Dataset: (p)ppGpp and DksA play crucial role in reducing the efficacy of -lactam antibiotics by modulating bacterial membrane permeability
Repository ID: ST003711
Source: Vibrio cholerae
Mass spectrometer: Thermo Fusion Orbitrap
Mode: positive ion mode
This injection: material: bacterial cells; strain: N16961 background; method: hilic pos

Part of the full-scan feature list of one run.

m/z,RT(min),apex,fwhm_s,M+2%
674.9673,2.66,2.1e4,18,-
484.5558,2.66,2.1e4,30,-
414.9240,2.66,1.6e4,19,-
400.7941,2.66,1.4e4,16,-
402.1270,2.66,1.3e4,16,-
546.6618,2.66,1.3e4,18,-
268.0507,2.66,1.3e4,19,-
265.1044,2.66,1.1e4,16,-
548.6592,2.66,9.3e3,16,-
378.9473,2.66,8.4e3,16,-
566.9363,2.66,8.0e3,10,-
477.9513,2.66,7.8e3,21,-
367.3108,2.66,6.6e3,7,-
513.9278,2.66,6.3e3,19,-
566.7838,2.66,5.9e3,19,-
196.9524,2.66,5.8e3,21,-
200.0230,2.66,5.8e3,28,-
468.5819,2.68,3.2e4,32,-
166.9508,2.68,2.5e4,9,-
468.2722,2.68,2.1e4,21,-
136.6204,2.68,1.6e4,16,-
454.6052,2.68,1.5e4,30,-
136.9523,2.68,1.5e4,14,-
137.4734,2.68,1.5e4,16,-
434.8929,2.68,1.3e4,16,-
158.0125,2.68,1.3e4,44,-
532.6852,2.68,1.2e4,16,-
416.9212,2.68,1.2e4,19,-
266.9414,2.68,1.1e4,12,-
226.0476,2.68,9.4e3,7,-
124.0870,2.68,8.6e3,26,-
587.8605,2.68,8.2e3,19,-
296.0696,2.68,7.6e3,12,-
396.9186,2.68,7.4e3,16,-
276.0690,2.68,7.2e3,19,-
139.1482,2.68,6.6e3,14,-
175.6187,2.68,6.4e3,9,-
454.8771,2.68,5.5e3,16,-
264.2536,2.68,5.4e3,18,-
137.0652,2.71,3.3e4,18,-
270.1113,2.71,2.0e4,21,-
407.0368,2.71,1.5e4,9,-
394.9211,2.71,1.3e4,18,-
272.2948,2.71,1.1e4,7,-
268.1561,2.71,1.1e4,16,-
266.0885,2.74,6.5e4,23,-
327.0936,2.74,2.2e4,9,-
227.1026,2.74,1.7e4,11,-
427.0878,2.74,1.5e4,11,-
364.9817,2.74,9.5e3,14,-
306.2640,2.74,8.0e3,21,-
682.3084,2.74,7.0e3,9,-
178.1227,2.74,6.8e3,12,-
405.1395,2.74,5.8e3,11,-
133.0860,2.74,5.4e3,11,-
394.3178,2.77,7.2e4,9,-
332.2181,2.77,7.0e4,21,-
311.1463,2.77,4.3e4,16,-
284.0989,2.77,2.2e4,21,-
442.2566,2.77,1.2e4,26,-
373.2447,2.77,1.2e4,28,-
370.1739,2.77,9.0e3,23,-
291.7748,2.77,6.6e3,9,-
427.2917,2.77,5.7e3,11,-
402.9377,2.77,5.5e3,11,-
217.1547,2.80,8.5e4,9,-
246.2064,2.80,6.0e4,18,-
137.1074,2.80,1.6e4,12,-
267.8480,2.80,8.3e3,14,-
380.6727,2.80,8.2e3,11,-
365.7072,2.80,7.7e3,26,-
497.5983,2.80,6.9e3,21,-
528.5377,2.80,6.9e3,14,-
214.2529,2.80,6.7e3,9,-
525.2810,2.80,6.6e3,23,-
336.6907,2.83,6.5e4,32,-
334.6934,2.83,4.1e4,32,-
486.5531,2.83,2.2e4,30,-
228.2687,2.83,2.0e4,9,-
164.0567,2.83,2.0e4,16,-
408.6260,2.83,1.7e4,11,-
392.6521,2.83,1.6e4,30,-
414.6179,2.83,1.4e4,21,-
560.4858,2.83,1.3e4,32,-
542.5144,2.83,1.2e4,30,-
398.6440,2.83,1.2e4,9,-
562.4832,2.83,1.2e4,14,-
510.3649,2.83,1.1e4,7,-
618.4444,2.83,9.8e3,9,-
283.1148,2.83,9.6e3,14,-
482.5586,2.83,9.4e3,26,-
268.0633,2.83,9.4e3,18,-
202.0126,2.83,8.5e3,7,-
304.7428,2.83,8.4e3,7,-
324.7114,2.83,7.6e3,26,-
329.0051,2.83,7.0e3,30,-
435.6451,2.83,6.8e3,25,-
172.8515,2.83,5.8e3,19,-
232.1908,2.83,5.8e3,9,-
205.0473,2.86,8.3e4,9,-
189.0734,2.86,6.3e4,11,-
520.1899,2.86,3.3e4,11,-
410.6233,2.86,3.1e4,19,-
412.6206,2.86,2.6e4,32,-
396.6466,2.86,2.6e4,12,-
275.0750,2.86,2.5e4,16,-
326.1478,2.86,2.4e4,7,-
267.1339,2.86,1.8e4,7,-
544.5117,2.86,1.5e4,41,-
437.6424,2.86,1.0e4,56,-
558.4886,2.86,1.0e4,26,-
546.5091,2.86,1.0e4,42,-
620.4417,2.86,8.7e3,19,-
866.5255,2.86,8.0e3,18,-
204.0282,2.86,7.1e3,25,-
868.5228,2.86,6.6e3,16,-
533.3797,2.89,6.7e4,9,-
166.0724,2.89,4.5e4,19,-
253.0932,2.89,1.9e4,19,-
126.0663,2.89,8.6e3,18,-
159.1128,2.89,8.2e3,39,-
302.7457,2.89,5.5e3,9,-
782.8075,2.89,5.4e3,20,-
543.2047,2.92,7.4e4,9,-
318.2024,2.92,4.3e4,11,-
411.1624,2.92,1.6e4,7,-
756.9227,2.92,9.3e3,39,-
884.4967,2.92,5.9e3,20,-
627.1202,2.95,6.6e4,7,-
499.8847,2.95,5.6e4,9,-
409.9782,2.95,5.5e4,9,-
144.0656,2.95,5.2e4,7,-
168.0655,2.95,4.6e4,7,-
501.8820,2.95,4.5e4,9,-
320.1454,2.95,3.8e4,7,-
483.9108,2.95,3.6e4,9,-
575.8146,2.95,3.6e4,9,-
418.2184,2.95,3.5e4,9,-
485.9081,2.95,3.1e4,9,-
559.8404,2.95,2.8e4,7,-
573.8171,2.95,2.7e4,7,-
411.9756,2.95,2.4e4,7,-
452.9710,2.95,2.1e4,7,-
649.7470,2.95,2.0e4,7,-
577.8119,2.95,1.9e4,7,-
557.8434,2.95,1.8e4,7,-
503.8794,2.95,1.8e4,7,-
777.8523,2.95,1.7e4,27,-
633.7732,2.95,1.7e4,7,-
349.1971,2.95,1.3e4,7,-
707.7058,2.95,1.2e4,7,-
635.7703,2.95,1.2e4,7,-
385.3426,2.95,1.2e4,7,-
487.9056,2.95,1.1e4,7,-
651.7439,2.95,1.1e4,7,-
780.8105,2.95,7.2e3,16,-
771.8606,2.95,6.1e3,21,-
98.0602,2.95,5.6e3,19,-
221.1384,2.95,5.4e3,41,-
143.1179,2.98,4.3e4,18,-
162.0583,2.98,1.4e4,9,-
318.1910,2.98,1.3e4,19,-
436.9972,2.98,1.1e4,7,-
526.9038,2.98,9.9e3,7,-
379.1977,2.98,8.0e3,11,-
244.2635,3.01,5.3e4,9,-
328.2230,3.01,2.9e4,16,-
845.5957,3.01,1.1e4,34,-
403.2553,3.01,1.1e4,19,-
115.1231,3.01,1.0e4,14,-
901.4320,3.01,7.0e3,18,-
834.6494,3.01,6.8e3,23,-
359.2289,3.04,6.9e4,16,-
298.1146,3.04,5.2e4,21,-
392.2180,3.04,3.5e4,11,-
817.7137,3.04,1.9e4,20,-
838.6432,3.04,1.6e4,23,-
415.1016,3.04,1.6e4,25,-
815.7164,3.04,1.5e4,28,-
127.0727,3.04,1.4e4,12,-
859.5723,3.04,1.4e4,20,-
836.6462,3.04,1.4e4,18,-
800.7785,3.04,1.3e4,18,-
443.2866,3.04,1.2e4,12,-
801.7398,3.04,1.1e4,28,-
754.9255,3.04,1.0e4,34,-
822.6692,3.04,1.0e4,19,-
803.7370,3.04,9.6e3,18,-
880.5023,3.04,9.4e3,16,-
857.5746,3.04,9.3e3,19,-
511.5750,3.04,9.2e3,21,-
903.4285,3.04,8.1e3,30,-
799.7426,3.04,7.3e3,19,-
820.6722,3.04,7.3e3,18,-
701.4096,3.04,6.3e3,25,-
758.9199,3.04,6.3e3,14,-
775.8552,3.07,1.7e4,18,-
291.2280,3.07,1.4e4,9,-
792.7901,3.07,9.1e3,16,-
906.3868,3.07,8.4e3,14,-
